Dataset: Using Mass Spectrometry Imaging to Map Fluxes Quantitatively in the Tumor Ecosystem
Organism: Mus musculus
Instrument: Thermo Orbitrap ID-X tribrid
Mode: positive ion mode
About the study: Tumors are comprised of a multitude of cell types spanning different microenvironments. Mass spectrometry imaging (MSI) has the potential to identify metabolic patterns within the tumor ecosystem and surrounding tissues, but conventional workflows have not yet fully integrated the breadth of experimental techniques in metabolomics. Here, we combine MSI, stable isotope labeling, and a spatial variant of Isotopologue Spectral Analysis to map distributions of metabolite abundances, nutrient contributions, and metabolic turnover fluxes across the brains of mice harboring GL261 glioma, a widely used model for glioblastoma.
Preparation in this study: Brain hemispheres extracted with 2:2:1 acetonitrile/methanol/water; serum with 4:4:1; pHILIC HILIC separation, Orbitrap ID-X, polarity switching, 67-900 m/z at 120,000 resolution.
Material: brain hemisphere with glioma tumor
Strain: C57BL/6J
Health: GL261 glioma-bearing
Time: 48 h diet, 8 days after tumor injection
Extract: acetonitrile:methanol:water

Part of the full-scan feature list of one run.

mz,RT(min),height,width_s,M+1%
199.180,7.65,5.5e3,65,-
240.142,7.65,5.3e3,48,-
313.112,7.65,3.9e3,8,-
605.016,7.65,3.6e3,15,-
617.180,7.65,3.3e3,29,-
193.143,7.65,2.8e3,34,-
212.092,7.68,5.7e4,12,-
102.127,7.68,5.1e4,12,-
190.107,7.68,1.5e4,21,-
145.134,7.68,1.4e4,13,-
290.146,7.68,6.2e3,10,-
130.086,7.68,5.4e3,34,-
151.061,7.68,5.2e3,116,-
100.112,7.68,4.5e3,52,-
586.133,7.68,4.2e3,8,-
239.135,7.68,2.3e3,17,-
120.066,7.71,1.2e4,15,-
152.054,7.71,1.1e4,8,-
561.086,7.71,1.1e4,8,-
153.041,7.71,6.2e3,10,-
194.117,7.71,3.8e3,78,-
159.113,7.71,3.4e3,59,-
309.089,7.71,2.5e3,17,-
427.095,7.74,5.3e4,15,16
727.123,7.74,5.1e4,10,30
442.043,7.74,3.7e4,12,-
364.055,7.74,2.7e4,10,-
158.154,7.74,2.0e4,19,-
464.025,7.74,1.5e4,13,-
749.105,7.74,1.5e4,10,-
402.021,7.74,1.3e4,12,-
540.029,7.74,8.9e3,10,-
449.077,7.74,8.1e3,17,-
787.090,7.74,7.9e3,8,-
506.006,7.74,7.1e3,10,-
522.009,7.74,6.1e3,12,-
72.081,7.74,6.0e3,19,-
132.055,7.74,5.6e3,19,-
408.107,7.74,4.9e3,17,-
195.123,7.74,4.4e3,19,-
